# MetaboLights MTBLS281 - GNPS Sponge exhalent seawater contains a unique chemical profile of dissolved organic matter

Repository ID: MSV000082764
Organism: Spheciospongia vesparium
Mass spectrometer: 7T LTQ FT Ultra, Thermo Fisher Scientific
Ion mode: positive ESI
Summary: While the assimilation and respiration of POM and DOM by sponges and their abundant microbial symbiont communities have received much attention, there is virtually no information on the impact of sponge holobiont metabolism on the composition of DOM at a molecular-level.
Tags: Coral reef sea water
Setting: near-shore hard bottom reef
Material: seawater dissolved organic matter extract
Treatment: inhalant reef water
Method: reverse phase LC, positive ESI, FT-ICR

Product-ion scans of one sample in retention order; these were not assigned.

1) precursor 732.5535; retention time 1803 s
<peaks>
mz=329.3652 int=393
mz=332.1009 int=204
mz=375.0317 int=351
mz=380.2586 int=256
mz=388.0719 int=292
mz=394.4258 int=399
mz=397.3294 int=198
mz=408.2083 int=344
mz=447.2175 int=265
mz=478.3461 int=237
mz=495.1976 int=368
mz=522.5941 int=283
mz=546.9125 int=322
mz=561.6306 int=453
mz=597.0020 int=403
mz=614.2289 int=230
mz=633.4379 int=304
mz=664.4485 int=229
mz=685.7687 int=271
mz=696.6337 int=360
mz=697.2000 int=266
mz=714.4630 int=999
</peaks>

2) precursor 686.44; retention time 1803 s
<peaks>
mz=290.1545 int=295
mz=391.2751 int=200
mz=411.2021 int=314
mz=419.3155 int=201
mz=433.2690 int=217
mz=484.2203 int=333
mz=493.2656 int=204
mz=524.3457 int=245
mz=539.2667 int=287
mz=541.2667 int=224
mz=597.7158 int=295
mz=601.5269 int=211
mz=624.2100 int=181
mz=629.0221 int=393
mz=642.5519 int=232
mz=653.9966 int=231
mz=658.1340 int=277
mz=659.4769 int=191
mz=664.5491 int=440
mz=667.1122 int=570
mz=668.5502 int=999
mz=669.4109 int=191
</peaks>

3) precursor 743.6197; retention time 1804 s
<peaks>
mz=313.3466 int=151
mz=369.3268 int=524
mz=393.2119 int=278
mz=416.2792 int=316
mz=417.1730 int=200
mz=471.2081 int=299
mz=477.3034 int=195
mz=489.2753 int=196
mz=517.1971 int=228
mz=563.7103 int=138
mz=571.5955 int=152
mz=583.3825 int=247
mz=617.7747 int=159
mz=620.6288 int=177
mz=657.7020 int=163
mz=685.2196 int=155
mz=699.1899 int=228
mz=700.4523 int=464
mz=707.8292 int=322
mz=725.3204 int=999
mz=726.1556 int=641
mz=727.5349 int=183
</peaks>

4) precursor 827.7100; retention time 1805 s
<peaks>
mz=330.0631 int=77
mz=384.8235 int=89
mz=401.2500 int=95
mz=405.2828 int=89
mz=407.2021 int=77
mz=431.2828 int=85
mz=444.9992 int=124
mz=479.3048 int=76
mz=549.4520 int=229
mz=571.4208 int=598
mz=573.2755 int=105
mz=585.3754 int=78
mz=599.1141 int=82
mz=696.4402 int=79
mz=765.0417 int=122
mz=768.2868 int=99
mz=769.3905 int=96
mz=783.3749 int=131
mz=789.5872 int=90
mz=800.0317 int=114
mz=809.2485 int=144
mz=827.7180 int=999
</peaks>

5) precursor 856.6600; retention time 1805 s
<peaks>
mz=388.2110 int=482
mz=459.1950 int=697
mz=493.3615 int=475
mz=497.1607 int=439
mz=509.4175 int=583
mz=510.2651 int=493
mz=522.0057 int=595
mz=525.0197 int=484
mz=532.4134 int=567
mz=534.1039 int=451
mz=594.3815 int=591
mz=600.4678 int=678
mz=718.0034 int=413
mz=728.5845 int=664
mz=784.3113 int=466
mz=788.0408 int=882
mz=798.3615 int=599
mz=803.5193 int=665
mz=809.5143 int=731
mz=810.1223 int=999
mz=811.4689 int=497
mz=838.0319 int=638
</peaks>

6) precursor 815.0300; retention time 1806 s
<peaks>
mz=282.8607 int=656
mz=300.1451 int=394
mz=340.3827 int=431
mz=361.2653 int=334
mz=370.1423 int=359
mz=432.1705 int=456
mz=442.0824 int=295
mz=479.0587 int=576
mz=480.2260 int=573
mz=489.3315 int=351
mz=504.0773 int=371
mz=551.1552 int=614
mz=635.8177 int=409
mz=652.0975 int=324
mz=654.2816 int=353
mz=670.6617 int=572
mz=698.1682 int=342
mz=747.2970 int=371
mz=754.8015 int=321
mz=770.9689 int=999
mz=796.3013 int=971
mz=800.1462 int=585
</peaks>

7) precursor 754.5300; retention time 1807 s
<peaks>
mz=386.2318 int=47
mz=549.2936 int=38
mz=571.5012 int=173
mz=616.1567 int=34
mz=617.3708 int=33
mz=669.9166 int=35
mz=686.5402 int=52
mz=695.3314 int=999
mz=736.5314 int=120
</peaks>

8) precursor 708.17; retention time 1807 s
<peaks>
mz=299.2086 int=61
mz=427.1399 int=53
mz=476.1504 int=95
mz=505.4133 int=87
mz=520.0624 int=82
mz=534.7726 int=70
mz=563.1956 int=66
mz=571.8112 int=95
mz=587.5310 int=79
mz=607.2659 int=59
mz=622.3726 int=80
mz=626.5927 int=74
mz=646.5659 int=54
mz=647.3292 int=67
mz=649.4175 int=56
mz=651.5190 int=115
mz=661.8599 int=160
mz=663.2755 int=999
mz=664.0473 int=102
mz=679.3677 int=62
mz=689.2420 int=104
mz=690.4955 int=318
</peaks>

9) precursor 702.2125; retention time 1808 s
<peaks>
mz=292.1349 int=200
mz=341.2016 int=193
mz=355.1711 int=437
mz=370.9154 int=258
mz=395.0668 int=239
mz=429.1383 int=984
mz=433.1331 int=252
mz=444.5181 int=495
mz=445.0432 int=501
mz=462.6807 int=433
mz=514.3776 int=269
mz=520.6024 int=286
mz=614.3621 int=426
mz=623.3136 int=185
mz=643.4829 int=452
mz=655.6862 int=581
mz=656.3507 int=252
mz=657.7845 int=348
mz=666.6052 int=999
mz=683.3058 int=437
mz=684.2930 int=812
mz=685.4127 int=279
</peaks>

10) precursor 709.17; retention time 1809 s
<peaks>
mz=389.3427 int=60
mz=452.4724 int=60
mz=519.1631 int=57
mz=520.2842 int=104
mz=572.4858 int=70
mz=577.3104 int=62
mz=595.2795 int=53
mz=606.1660 int=122
mz=607.3466 int=50
mz=609.3959 int=54
mz=635.8564 int=59
mz=649.0434 int=151
mz=662.6369 int=126
mz=663.4183 int=999
mz=664.3647 int=269
mz=665.5363 int=176
mz=673.4526 int=57
mz=681.4487 int=57
mz=690.2360 int=82
mz=690.7490 int=118
mz=691.3243 int=81
mz=699.6293 int=65
</peaks>

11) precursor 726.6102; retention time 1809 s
<peaks>
mz=226.2216 int=149
mz=234.0329 int=187
mz=323.2271 int=178
mz=335.2545 int=324
mz=364.2655 int=272
mz=431.1858 int=611
mz=432.1623 int=999
mz=449.1991 int=137
mz=450.1804 int=171
mz=460.3365 int=155
mz=464.2501 int=135
mz=506.4795 int=145
mz=589.6619 int=132
mz=645.9736 int=203
mz=654.3172 int=129
mz=666.3580 int=176
mz=667.5369 int=268
mz=682.3640 int=374
mz=683.1501 int=342
mz=684.2989 int=265
mz=708.2356 int=752
mz=709.0375 int=147
</peaks>

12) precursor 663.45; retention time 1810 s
<peaks>
mz=378.3552 int=30
mz=463.2200 int=39
mz=495.1720 int=78
mz=503.1023 int=40
mz=505.2837 int=36
mz=551.2228 int=495
mz=605.1879 int=54
mz=607.2686 int=999
mz=619.3557 int=51
mz=635.4191 int=53
mz=644.9609 int=42
mz=645.6299 int=71
mz=646.3950 int=103
</peaks>

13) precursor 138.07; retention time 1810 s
<peaks>
mz=68.8984 int=60
mz=81.9206 int=62
mz=82.8898 int=54
mz=93.9009 int=47
mz=96.0051 int=328
mz=96.9363 int=999
mz=108.9584 int=40
mz=109.8544 int=442
mz=110.9116 int=195
mz=117.0160 int=52
mz=120.0547 int=81
mz=121.0154 int=268
</peaks>

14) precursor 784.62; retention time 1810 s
<peaks>
mz=328.1822 int=130
mz=363.2762 int=179
mz=367.4073 int=185
mz=430.2352 int=251
mz=441.0186 int=155
mz=456.4325 int=304
mz=460.1425 int=236
mz=482.1417 int=136
mz=508.9477 int=118
mz=522.3700 int=196
mz=622.7202 int=151
mz=629.6334 int=127
mz=640.5530 int=175
mz=641.8184 int=218
mz=668.5397 int=710
mz=716.1558 int=154
mz=721.4666 int=214
mz=726.5518 int=169
mz=740.5752 int=115
mz=765.7776 int=174
mz=766.4360 int=999
mz=767.1718 int=150
</peaks>

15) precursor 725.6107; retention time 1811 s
<peaks>
mz=352.1353 int=91
mz=377.1227 int=113
mz=387.1328 int=86
mz=388.1939 int=107
mz=428.0063 int=125
mz=431.1285 int=999
mz=465.2969 int=90
mz=473.2542 int=141
mz=491.0461 int=126
mz=543.2156 int=87
mz=545.4896 int=161
mz=546.4114 int=93
mz=579.2592 int=88
mz=582.4786 int=83
mz=595.4948 int=86
mz=657.4702 int=119
mz=679.2257 int=138
mz=681.3315 int=212
mz=683.4067 int=186
mz=689.3345 int=83
mz=707.4340 int=213
mz=708.2029 int=268
</peaks>

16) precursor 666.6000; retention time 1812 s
<peaks>
mz=373.2023 int=158
mz=438.5190 int=155
mz=442.3833 int=143
mz=473.4034 int=135
mz=493.1515 int=132
mz=536.0458 int=166
mz=538.6420 int=239
mz=547.3143 int=134
mz=579.3529 int=146
mz=580.3193 int=147
mz=595.3115 int=196
mz=599.0397 int=225
mz=602.2957 int=179
mz=623.4883 int=190
mz=625.6469 int=152
mz=630.0896 int=156
mz=631.4548 int=147
mz=637.0950 int=179
mz=638.3781 int=128
mz=642.5351 int=158
mz=648.1937 int=999
mz=649.2153 int=441
</peaks>

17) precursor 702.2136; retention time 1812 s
<peaks>
mz=287.0803 int=233
mz=375.3723 int=250
mz=377.1944 int=189
mz=409.3256 int=244
mz=430.4580 int=418
mz=463.6674 int=195
mz=478.2144 int=230
mz=500.3201 int=273
mz=504.9391 int=304
mz=532.3247 int=253
mz=566.7410 int=999
mz=575.1597 int=339
mz=603.4240 int=250
mz=635.1465 int=243
mz=638.3483 int=425
mz=656.3142 int=375
mz=657.0679 int=725
mz=658.2542 int=290
mz=672.4951 int=203
mz=684.5514 int=610
mz=685.1994 int=721
mz=686.1102 int=235
</peaks>

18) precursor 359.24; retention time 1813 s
<peaks>
mz=233.1959 int=120
mz=242.1468 int=99
mz=271.0664 int=92
mz=273.3049 int=92
mz=283.2776 int=100
mz=288.3036 int=111
mz=299.1977 int=163
mz=300.0984 int=111
mz=301.1512 int=105
mz=302.2342 int=113
mz=313.1823 int=191
mz=313.9365 int=176
mz=315.1486 int=229
mz=316.1383 int=287
mz=316.9640 int=155
mz=318.1590 int=122
mz=327.0276 int=91
mz=331.2630 int=225
mz=332.2147 int=231
mz=341.1462 int=999
mz=342.2107 int=585
mz=343.1828 int=137
</peaks>

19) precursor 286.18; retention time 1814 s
<peaks>
mz=147.1500 int=107
mz=184.0358 int=151
mz=200.0773 int=169
mz=213.2117 int=100
mz=214.1591 int=176
mz=226.0608 int=306
mz=227.1831 int=299
mz=230.1209 int=154
mz=240.1908 int=342
mz=242.1508 int=400
mz=243.0647 int=288
mz=244.1057 int=338
mz=244.9988 int=145
mz=250.1392 int=106
mz=254.1401 int=139
mz=258.2001 int=375
mz=267.3015 int=137
mz=268.1647 int=999
mz=269.1495 int=710
mz=270.3266 int=110
mz=271.2315 int=116
mz=277.2453 int=151
</peaks>

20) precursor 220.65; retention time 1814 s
<peaks>
mz=149.8690 int=78
mz=150.8917 int=119
mz=159.9877 int=91
mz=161.1462 int=186
mz=162.0413 int=170
mz=163.0266 int=148
mz=164.0974 int=127
mz=165.0788 int=88
mz=174.0678 int=82
mz=175.0460 int=191
mz=176.1149 int=240
mz=177.0510 int=230
mz=177.9718 int=369
mz=179.0191 int=217
mz=190.2117 int=103
mz=191.0885 int=150
mz=192.0215 int=244
mz=193.0456 int=199
mz=202.0802 int=849
mz=203.0156 int=999
mz=204.0238 int=424
mz=205.1642 int=109
</peaks>

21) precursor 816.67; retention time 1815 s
<peaks>
mz=380.0969 int=100
mz=407.3701 int=69
mz=481.2979 int=70
mz=493.1813 int=63
mz=506.0729 int=97
mz=514.2622 int=96
mz=530.3465 int=70
mz=534.2511 int=72
mz=534.8921 int=93
mz=560.5637 int=69
mz=582.9703 int=63
mz=688.1276 int=73
mz=697.4874 int=82
mz=708.4399 int=81
mz=731.7320 int=156
mz=748.0324 int=101
mz=758.3385 int=999
mz=770.0567 int=117
mz=774.3859 int=395
mz=780.5950 int=72
mz=785.1481 int=79
mz=798.3701 int=116
</peaks>

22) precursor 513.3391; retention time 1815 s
<peaks>
mz=216.0052 int=85
mz=228.1820 int=118
mz=358.0625 int=84
mz=385.1959 int=181
mz=411.2537 int=143
mz=415.1120 int=139
mz=438.3404 int=94
mz=441.1706 int=161
mz=443.1676 int=102
mz=451.4036 int=224
mz=453.3156 int=109
mz=455.2262 int=292
mz=469.3647 int=422
mz=470.1792 int=217
mz=477.0226 int=310
mz=478.2505 int=103
mz=479.8431 int=109
mz=483.3796 int=176
mz=485.3301 int=292
mz=486.0600 int=140
mz=495.2866 int=999
mz=496.1604 int=559
</peaks>

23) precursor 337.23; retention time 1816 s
<peaks>
mz=228.0834 int=54
mz=252.2122 int=74
mz=264.1001 int=53
mz=265.2821 int=62
mz=277.1005 int=133
mz=278.0932 int=105
mz=278.9054 int=52
mz=281.1925 int=80
mz=291.2306 int=176
mz=292.1821 int=153
mz=293.1338 int=93
mz=294.2375 int=131
mz=295.1553 int=140
mz=301.1892 int=54
mz=309.1278 int=200
mz=310.0492 int=118
mz=318.2324 int=50
mz=319.0811 int=999
mz=320.0591 int=370
mz=321.1457 int=82
mz=321.9846 int=71
mz=337.2332 int=236
</peaks>

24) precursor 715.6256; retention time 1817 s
<peaks>
mz=322.7473 int=361
mz=364.1767 int=289
mz=369.1043 int=313
mz=371.2151 int=558
mz=388.1688 int=287
mz=452.2781 int=453
mz=467.3318 int=402
mz=482.4749 int=303
mz=492.1420 int=396
mz=578.3361 int=277
mz=579.2540 int=415
mz=580.0429 int=703
mz=627.1620 int=593
mz=630.4066 int=612
mz=635.7203 int=484
mz=657.4022 int=436
mz=658.2732 int=461
mz=670.6526 int=375
mz=671.4744 int=603
mz=672.3887 int=696
mz=679.0741 int=347
mz=697.3279 int=999
</peaks>

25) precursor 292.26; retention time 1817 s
<peaks>
mz=219.0934 int=999
mz=232.1713 int=47
mz=233.0565 int=46
mz=234.1037 int=44
mz=246.2757 int=56
mz=247.0415 int=38
mz=248.2741 int=69
mz=249.1176 int=35
mz=251.0509 int=42
mz=264.0714 int=101
mz=274.1095 int=302
mz=275.0831 int=176
</peaks>

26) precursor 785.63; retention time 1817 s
<peaks>
mz=358.1831 int=194
mz=360.8531 int=137
mz=403.2213 int=166
mz=404.7453 int=197
mz=439.0465 int=256
mz=451.2899 int=203
mz=489.3419 int=132
mz=513.2986 int=285
mz=541.1516 int=144
mz=639.3013 int=207
mz=643.0955 int=130
mz=668.4304 int=351
mz=683.2474 int=559
mz=697.2236 int=137
mz=701.1125 int=259
mz=714.2419 int=184
mz=727.6992 int=137
mz=739.3380 int=241
mz=741.2316 int=282
mz=743.4555 int=999
mz=767.2115 int=259
mz=767.9635 int=242
</peaks>

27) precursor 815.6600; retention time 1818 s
<peaks>
mz=382.3859 int=108
mz=398.7839 int=81
mz=463.7236 int=68
mz=465.3226 int=69
mz=474.8511 int=136
mz=492.9942 int=117
mz=505.1593 int=72
mz=509.3030 int=97
mz=552.8073 int=98
mz=579.0246 int=85
mz=633.1889 int=103
mz=655.6507 int=77
mz=669.2745 int=82
mz=681.1003 int=67
mz=687.2958 int=152
mz=725.4705 int=290
mz=757.3863 int=999
mz=769.2396 int=82
mz=770.7476 int=193
mz=773.3465 int=431
mz=797.0518 int=72
mz=799.6760 int=102
</peaks>

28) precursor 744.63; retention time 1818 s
<peaks>
mz=280.3020 int=156
mz=338.4120 int=112
mz=342.2912 int=143
mz=360.0515 int=230
mz=388.1966 int=141
mz=402.3253 int=111
mz=407.0689 int=264
mz=412.1420 int=123
mz=433.7881 int=312
mz=608.1083 int=360
mz=668.2278 int=151
mz=685.4932 int=140
mz=686.3779 int=191
mz=697.6547 int=241
mz=699.1802 int=118
mz=700.5542 int=255
mz=701.1899 int=140
mz=704.3094 int=114
mz=708.1693 int=110
mz=726.2848 int=999
mz=727.4115 int=139
mz=735.3479 int=175
</peaks>

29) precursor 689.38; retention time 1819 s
<peaks>
mz=337.1656 int=260
mz=363.1052 int=256
mz=381.3864 int=237
mz=405.1320 int=300
mz=413.9718 int=300
mz=467.0782 int=273
mz=509.1606 int=281
mz=541.1017 int=534
mz=573.3000 int=453
mz=584.7399 int=296
mz=595.8025 int=340
mz=604.3370 int=236
mz=616.5330 int=396
mz=617.3683 int=227
mz=631.8606 int=265
mz=643.0330 int=283
mz=645.2577 int=480
mz=648.0785 int=442
mz=661.5120 int=226
mz=670.6356 int=497
mz=671.2858 int=999
mz=672.3170 int=813
</peaks>

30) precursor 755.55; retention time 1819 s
<peaks>
mz=335.2385 int=57
mz=368.0356 int=49
mz=369.1550 int=42
mz=409.1133 int=46
mz=413.1921 int=65
mz=431.1260 int=47
mz=443.2813 int=42
mz=450.3527 int=53
mz=459.8504 int=59
mz=460.9112 int=46
mz=522.3177 int=42
mz=572.5325 int=133
mz=612.2972 int=43
mz=619.0948 int=57
mz=695.2611 int=214
mz=695.8873 int=178
mz=696.4225 int=999
mz=711.5925 int=56
mz=712.3203 int=63
mz=719.3386 int=80
mz=737.4448 int=243
mz=738.2745 int=100
</peaks>

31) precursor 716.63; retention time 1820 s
<peaks>
mz=265.1136 int=249
mz=326.1578 int=226
mz=344.0989 int=241
mz=363.0818 int=276
mz=399.2822 int=201
mz=411.1374 int=200
mz=424.9752 int=272
mz=426.0425 int=229
mz=460.2103 int=211
mz=486.1565 int=359
mz=513.2946 int=177
mz=575.3884 int=235
mz=580.3739 int=226
mz=614.4152 int=205
mz=671.9119 int=316
mz=673.5388 int=293
mz=681.2728 int=380
mz=685.1724 int=236
mz=688.3366 int=281
mz=697.6790 int=172
mz=698.3848 int=999
mz=699.5063 int=526
</peaks>

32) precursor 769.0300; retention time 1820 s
<peaks>
mz=379.2473 int=196
mz=386.3195 int=203
mz=405.4793 int=188
mz=433.0752 int=251
mz=449.2894 int=196
mz=450.2137 int=198
mz=455.2625 int=187
mz=464.1771 int=173
mz=486.2280 int=215
mz=489.2186 int=336
mz=633.1680 int=263
mz=645.1796 int=490
mz=688.3046 int=241
mz=709.4623 int=246
mz=711.3541 int=210
mz=722.5767 int=647
mz=723.2035 int=328
mz=724.2720 int=237
mz=725.1567 int=212
mz=732.6154 int=297
mz=750.3751 int=999
mz=751.5432 int=460
</peaks>

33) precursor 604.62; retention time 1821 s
<peaks>
mz=336.3401 int=170
mz=340.3783 int=161
mz=350.7393 int=169
mz=373.1656 int=375
mz=458.3073 int=228
mz=458.9825 int=164
mz=463.2767 int=223
mz=510.1603 int=224
mz=532.3884 int=159
mz=536.3636 int=158
mz=541.9336 int=165
mz=545.4711 int=302
mz=545.9901 int=203
mz=550.1470 int=282
mz=557.8587 int=309
mz=559.3502 int=196
mz=560.2667 int=173
mz=561.1028 int=868
mz=568.6639 int=419
mz=576.3544 int=321
mz=586.1254 int=713
mz=587.1608 int=999
</peaks>

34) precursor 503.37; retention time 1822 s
<peaks>
mz=193.2246 int=126
mz=207.1262 int=124
mz=309.1273 int=177
mz=357.2455 int=208
mz=375.1600 int=176
mz=378.2557 int=126
mz=385.0660 int=175
mz=417.2581 int=135
mz=435.1737 int=275
mz=444.1685 int=149
mz=445.2498 int=197
mz=456.9478 int=199
mz=459.1413 int=179
mz=460.8906 int=154
mz=461.7043 int=133
mz=466.6858 int=131
mz=467.2635 int=169
mz=473.4197 int=152
mz=476.0100 int=119
mz=485.1973 int=592
mz=486.1502 int=458
mz=487.2595 int=999
</peaks>

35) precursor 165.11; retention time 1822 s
<peaks>
mz=58.9018 int=67
mz=80.8876 int=32
mz=82.9301 int=328
mz=106.9867 int=39
mz=108.9377 int=51
mz=123.0533 int=179
mz=123.9675 int=999
mz=136.8850 int=193
mz=138.0005 int=123
mz=146.9729 int=253
mz=148.0141 int=871
</peaks>

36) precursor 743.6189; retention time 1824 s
<peaks>
mz=341.1494 int=182
mz=381.1816 int=225
mz=384.9815 int=300
mz=391.1775 int=351
mz=489.3133 int=154
mz=491.1123 int=134
mz=496.3882 int=152
mz=508.3907 int=113
mz=539.5388 int=291
mz=569.4689 int=123
mz=578.4697 int=215
mz=584.5052 int=150
mz=611.5317 int=120
mz=617.1870 int=204
mz=629.3614 int=118
mz=661.5836 int=162
mz=663.4609 int=253
mz=697.4543 int=700
mz=701.3073 int=207
mz=707.5430 int=139
mz=716.3581 int=178
mz=725.2198 int=999
</peaks>

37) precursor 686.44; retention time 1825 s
<peaks>
mz=334.2860 int=338
mz=336.2820 int=320
mz=337.2571 int=350
mz=376.1995 int=422
mz=381.9883 int=648
mz=395.2227 int=300
mz=435.4105 int=393
mz=492.5963 int=400
mz=506.4537 int=455
mz=551.2403 int=283
mz=557.5591 int=251
mz=575.4482 int=312
mz=624.3176 int=375
mz=626.4053 int=256
mz=642.3337 int=471
mz=643.2136 int=548
mz=653.3789 int=267
mz=657.2383 int=401
mz=667.5570 int=839
mz=668.2027 int=999
mz=668.9891 int=560
mz=669.8201 int=247
</peaks>

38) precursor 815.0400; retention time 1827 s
<peaks>
mz=348.1407 int=628
mz=409.1714 int=395
mz=418.1162 int=512
mz=435.4125 int=308
mz=464.9836 int=398
mz=480.2211 int=424
mz=492.4069 int=401
mz=516.1381 int=373
mz=517.5595 int=291
mz=555.3179 int=477
mz=579.0567 int=308
mz=636.9609 int=396
mz=669.5555 int=514
mz=726.3388 int=290
mz=747.0266 int=570
mz=754.3882 int=999
mz=756.8978 int=578
mz=769.0665 int=392
mz=770.4540 int=483
mz=783.0882 int=295
mz=796.2648 int=554
mz=796.8879 int=880
</peaks>

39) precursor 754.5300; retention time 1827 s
<peaks>
mz=372.9830 int=30
mz=459.9401 int=37
mz=478.3153 int=70
mz=498.5146 int=58
mz=571.4743 int=169
mz=595.3293 int=35
mz=673.0716 int=42
mz=679.1918 int=55
mz=681.5639 int=34
mz=686.5209 int=56
mz=695.3018 int=999
mz=706.0165 int=41
mz=707.8514 int=48
</peaks>

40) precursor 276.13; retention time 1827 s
<peaks>
mz=162.9074 int=58
mz=174.1496 int=89
mz=176.1017 int=81
mz=190.1652 int=128
mz=204.0895 int=109
mz=214.1559 int=95
mz=216.2371 int=194
mz=217.2117 int=226
mz=218.2744 int=74
mz=220.2303 int=52
mz=230.2247 int=266
mz=231.0892 int=117
mz=232.1125 int=213
mz=233.0612 int=116
mz=234.1407 int=159
mz=235.1509 int=112
mz=246.0932 int=63
mz=248.2027 int=209
mz=257.0800 int=134
mz=258.1335 int=999
mz=259.0585 int=248
mz=261.1433 int=111
</peaks>

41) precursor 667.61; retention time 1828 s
<peaks>
mz=277.2677 int=256
mz=359.2054 int=314
mz=371.4535 int=476
mz=387.3041 int=259
mz=399.2474 int=227
mz=411.2547 int=268
mz=429.1375 int=313
mz=437.1622 int=279
mz=440.2883 int=315
mz=531.0822 int=350
mz=571.2187 int=345
mz=577.4508 int=417
mz=607.2473 int=323
mz=609.1459 int=376
mz=621.0300 int=579
mz=623.2514 int=578
mz=624.3184 int=306
mz=636.4966 int=352
mz=639.2312 int=310
mz=640.3738 int=263
mz=649.1643 int=999
mz=650.2567 int=728
</peaks>

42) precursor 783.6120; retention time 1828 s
<peaks>
mz=367.1951 int=148
mz=382.1443 int=177
mz=421.3556 int=254
mz=423.2935 int=253
mz=509.5775 int=345
mz=516.3136 int=139
mz=520.0532 int=265
mz=581.2806 int=143
mz=581.8911 int=357
mz=599.0752 int=362
mz=647.0956 int=282
mz=658.2547 int=214
mz=666.7852 int=155
mz=668.4365 int=344
mz=707.1408 int=299
mz=724.8904 int=173
mz=728.6265 int=141
mz=737.3320 int=196
mz=739.1400 int=176
mz=747.3430 int=141
mz=755.4181 int=190
mz=765.5388 int=999
</peaks>

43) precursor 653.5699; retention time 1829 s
<peaks>
mz=252.8436 int=237
mz=355.1844 int=168
mz=363.2128 int=120
mz=371.2890 int=147
mz=373.3618 int=148
mz=383.2440 int=227
mz=411.1628 int=123
mz=468.2979 int=108
mz=479.1274 int=160
mz=499.9112 int=108
mz=506.9955 int=183
mz=565.1549 int=125
mz=568.4817 int=163
mz=574.3857 int=168
mz=580.6946 int=168
mz=584.9981 int=243
mz=591.1797 int=108
mz=606.9705 int=460
mz=609.1819 int=234
mz=625.4876 int=112
mz=635.3098 int=999
mz=636.1738 int=186
</peaks>

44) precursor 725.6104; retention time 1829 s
<peaks>
mz=380.9150 int=161
mz=397.4363 int=157
mz=431.0921 int=461
mz=432.1339 int=999
mz=443.2303 int=363
mz=449.1513 int=357
mz=461.3712 int=221
mz=481.2305 int=196
mz=484.2675 int=181
mz=486.3375 int=169
mz=532.1064 int=257
mz=555.1776 int=198
mz=591.3986 int=201
mz=608.6527 int=262
mz=654.8433 int=287
mz=669.4015 int=155
mz=681.5422 int=290
mz=683.2686 int=162
mz=684.3998 int=266
mz=694.5659 int=230
mz=708.1101 int=389
mz=708.9417 int=291
</peaks>

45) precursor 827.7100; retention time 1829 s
<peaks>
mz=249.1803 int=154
mz=258.2257 int=173
mz=343.1023 int=295
mz=380.0984 int=190
mz=409.3081 int=195
mz=450.2681 int=252
mz=523.4610 int=227
mz=531.3243 int=316
mz=534.4252 int=213
mz=540.2441 int=150
mz=543.6756 int=163
mz=556.1794 int=244
mz=561.1971 int=191
mz=570.1000 int=209
mz=571.4348 int=999
mz=571.9366 int=230
mz=685.1790 int=214
mz=705.3980 int=173
mz=712.1991 int=157
mz=765.3365 int=205
mz=783.4657 int=273
mz=809.0645 int=245
</peaks>

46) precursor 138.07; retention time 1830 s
<peaks>
mz=68.9075 int=93
mz=81.1127 int=42
mz=95.9544 int=891
mz=96.8747 int=906
mz=108.9235 int=70
mz=109.8765 int=761
mz=111.0281 int=526
mz=112.0294 int=36
mz=116.9865 int=117
mz=120.1014 int=206
mz=120.9708 int=999
mz=122.8854 int=43
mz=129.1165 int=48
</peaks>

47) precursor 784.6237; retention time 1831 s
<peaks>
mz=315.9967 int=252
mz=364.2084 int=256
mz=402.0476 int=180
mz=404.1709 int=218
mz=444.9515 int=267
mz=457.4214 int=250
mz=597.0528 int=145
mz=648.9133 int=163
mz=668.3491 int=233
mz=681.0696 int=204
mz=682.2836 int=154
mz=715.6788 int=288
mz=716.7059 int=426
mz=724.1009 int=420
mz=726.3429 int=221
mz=738.0495 int=143
mz=739.1203 int=394
mz=740.4100 int=210
mz=755.4893 int=599
mz=757.4531 int=226
mz=766.5196 int=999
mz=767.3124 int=152
</peaks>

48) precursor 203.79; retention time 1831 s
<peaks>
mz=120.9784 int=108
mz=122.0265 int=146
mz=126.0958 int=342
mz=134.1501 int=139
mz=144.0849 int=65
mz=145.9886 int=147
mz=147.1654 int=72
mz=158.1336 int=102
mz=160.0857 int=235
mz=161.0687 int=337
mz=161.9184 int=560
mz=163.1056 int=359
mz=168.0248 int=120
mz=174.0123 int=148
mz=175.1481 int=533
mz=176.1453 int=475
mz=177.1550 int=110
mz=185.0423 int=177
mz=186.0755 int=999
mz=187.0482 int=515
mz=188.0438 int=213
mz=189.0359 int=285
</peaks>

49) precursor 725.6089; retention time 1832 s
<peaks>
mz=216.9786 int=80
mz=348.1204 int=86
mz=377.0780 int=120
mz=390.9431 int=88
mz=398.1256 int=115
mz=431.0209 int=999
mz=439.3097 int=91
mz=445.1067 int=96
mz=449.1275 int=370
mz=473.5478 int=114
mz=589.8625 int=118
mz=636.1222 int=189
mz=652.1043 int=166
mz=656.9656 int=129
mz=661.1758 int=237
mz=665.8594 int=100
mz=678.8427 int=143
mz=679.4204 int=99
mz=681.3126 int=237
mz=683.4251 int=90
mz=697.4593 int=95
mz=707.3222 int=220
</peaks>

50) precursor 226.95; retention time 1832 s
<peaks>
mz=158.8228 int=999
mz=165.9207 int=40
mz=168.1488 int=52
mz=184.0519 int=93
mz=185.1930 int=53
mz=195.0647 int=32
mz=198.0510 int=84
mz=199.0358 int=69
mz=208.0367 int=217
mz=209.0247 int=185
mz=210.0501 int=87
</peaks>

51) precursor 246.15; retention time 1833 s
<peaks>
mz=160.0224 int=87
mz=162.1515 int=84
mz=174.1063 int=113
mz=175.0241 int=197
mz=176.0477 int=173
mz=186.0137 int=150
mz=187.0815 int=127
mz=188.0294 int=134
mz=190.1397 int=88
mz=200.1686 int=135
mz=201.1500 int=106
mz=202.0182 int=212
mz=203.1903 int=104
mz=204.1203 int=335
mz=205.0499 int=92
mz=215.1202 int=199
mz=216.0096 int=194
mz=218.0546 int=541
mz=219.1687 int=163
mz=228.0821 int=999
mz=229.0430 int=422
mz=231.2753 int=125
</peaks>

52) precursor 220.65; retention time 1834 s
<peaks>
mz=134.0614 int=116
mz=136.0354 int=98
mz=137.0733 int=105
mz=146.9494 int=113
mz=149.9906 int=102
mz=160.1245 int=160
mz=161.0693 int=227
mz=162.9135 int=120
mz=174.0703 int=100
mz=176.0201 int=237
mz=176.9614 int=257
mz=178.0361 int=464
mz=179.0073 int=352
mz=180.2204 int=139
mz=190.0847 int=117
mz=191.0650 int=99
mz=192.0743 int=157
mz=193.0924 int=218
mz=202.0285 int=871
mz=203.1280 int=999
mz=204.0925 int=579
mz=205.1646 int=196
</peaks>

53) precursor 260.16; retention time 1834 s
<peaks>
mz=187.1076 int=88
mz=188.1078 int=112
mz=189.0457 int=134
mz=200.0565 int=220
mz=201.0816 int=201
mz=202.1827 int=182
mz=202.9939 int=87
mz=204.0431 int=113
mz=214.1572 int=158
mz=215.0536 int=236
mz=215.9779 int=213
mz=217.0140 int=113
mz=218.0975 int=201
mz=218.9534 int=119
mz=227.0278 int=68
mz=229.1525 int=96
mz=231.0973 int=97
mz=232.1053 int=300
mz=241.1510 int=102
mz=242.1206 int=999
mz=243.1558 int=370
mz=245.2455 int=118
</peaks>

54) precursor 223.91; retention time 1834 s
<peaks>
mz=83.9475 int=86
mz=107.8989 int=168
mz=138.0040 int=155
mz=139.0689 int=117
mz=150.0500 int=140
mz=152.0919 int=90
mz=164.0613 int=417
mz=165.1120 int=268
mz=166.1465 int=94
mz=168.0553 int=219
mz=177.0971 int=162
mz=178.0570 int=160
mz=179.0993 int=268
mz=180.0199 int=186
mz=180.9641 int=197
mz=182.0912 int=237
mz=183.0528 int=591
mz=194.9388 int=204
mz=195.9674 int=226
mz=205.1369 int=710
mz=206.0444 int=999
mz=206.9981 int=254
</peaks>

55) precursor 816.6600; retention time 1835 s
<peaks>
mz=400.2834 int=131
mz=417.0996 int=183
mz=440.4603 int=111
mz=452.4526 int=184
mz=460.2034 int=125
mz=464.1447 int=144
mz=490.1555 int=120
mz=496.4397 int=94
mz=517.8541 int=95
mz=525.0646 int=98
mz=581.2463 int=110
mz=654.2828 int=290
mz=656.3868 int=202
mz=670.7050 int=161
mz=758.5971 int=999
mz=762.6268 int=132
mz=772.1503 int=121
mz=774.3939 int=150
mz=777.3941 int=114
mz=798.1077 int=400
mz=799.0632 int=211
mz=800.4263 int=117
</peaks>

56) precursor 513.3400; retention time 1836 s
<peaks>
mz=172.9953 int=125
mz=253.2556 int=92
mz=329.0799 int=95
mz=385.3042 int=194
mz=402.9676 int=98
mz=417.1812 int=102
mz=429.3895 int=151
mz=439.2953 int=121
mz=444.4381 int=121
mz=451.3108 int=161
mz=453.2070 int=141
mz=454.1593 int=139
mz=455.3616 int=116
mz=456.2401 int=105
mz=467.1617 int=351
mz=469.2460 int=406
mz=470.1537 int=471
mz=485.2982 int=206
mz=485.9663 int=104
mz=495.1690 int=999
mz=496.2412 int=566
mz=497.2016 int=117
</peaks>

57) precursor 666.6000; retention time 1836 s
<peaks>
mz=217.8600 int=147
mz=359.2239 int=260
mz=369.1019 int=192
mz=445.2348 int=209
mz=463.4070 int=230
mz=494.3191 int=165
mz=499.1689 int=144
mz=530.9575 int=174
mz=536.3333 int=209
mz=538.4128 int=147
mz=550.6389 int=203
mz=553.4407 int=151
mz=603.4403 int=164
mz=605.0358 int=261
mz=606.4335 int=265
mz=609.2077 int=287
mz=610.2355 int=388
mz=620.0330 int=178
mz=623.1255 int=438
mz=630.6332 int=207
mz=648.4290 int=585
mz=649.1674 int=999
</peaks>

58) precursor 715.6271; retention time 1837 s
<peaks>
mz=289.2174 int=339
mz=304.3352 int=318
mz=331.1165 int=351
mz=365.7628 int=698
mz=375.1829 int=566
mz=379.1700 int=484
mz=381.1496 int=486
mz=431.2315 int=641
mz=440.2357 int=363
mz=452.1496 int=386
mz=465.3718 int=391
mz=551.5580 int=327
mz=555.1009 int=475
mz=589.8802 int=640
mz=613.2850 int=506
mz=623.5128 int=353
mz=630.9346 int=864
mz=655.5892 int=325
mz=657.2601 int=555
mz=671.1328 int=971
mz=697.0681 int=999
mz=697.7297 int=473
</peaks>

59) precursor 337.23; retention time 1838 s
<peaks>
mz=231.0401 int=81
mz=250.1111 int=191
mz=251.0286 int=70
mz=265.0635 int=90
mz=267.1925 int=80
mz=268.9703 int=77
mz=277.1440 int=188
mz=278.1782 int=94
mz=279.0783 int=128
mz=291.2260 int=174
mz=292.1066 int=131
mz=293.2328 int=368
mz=294.1367 int=240
mz=295.0271 int=93
mz=296.1833 int=196
mz=301.1985 int=214
mz=302.1753 int=79
mz=305.1651 int=115
mz=309.2292 int=188
mz=309.9983 int=103
mz=319.0703 int=999
mz=320.1332 int=587
</peaks>

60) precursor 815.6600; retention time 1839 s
<peaks>
mz=324.1901 int=104
mz=371.8920 int=97
mz=402.1669 int=96
mz=456.0453 int=255
mz=469.8129 int=127
mz=493.0171 int=134
mz=511.3228 int=94
mz=625.3967 int=119
mz=689.1855 int=95
mz=703.1967 int=163
mz=725.1262 int=154
mz=725.6560 int=181
mz=729.4105 int=110
mz=735.3095 int=189
mz=757.2681 int=999
mz=757.8063 int=468
mz=769.5176 int=92
mz=773.2583 int=174
mz=775.0132 int=273
mz=797.2274 int=206
mz=797.8870 int=94
mz=799.3241 int=99
</peaks>
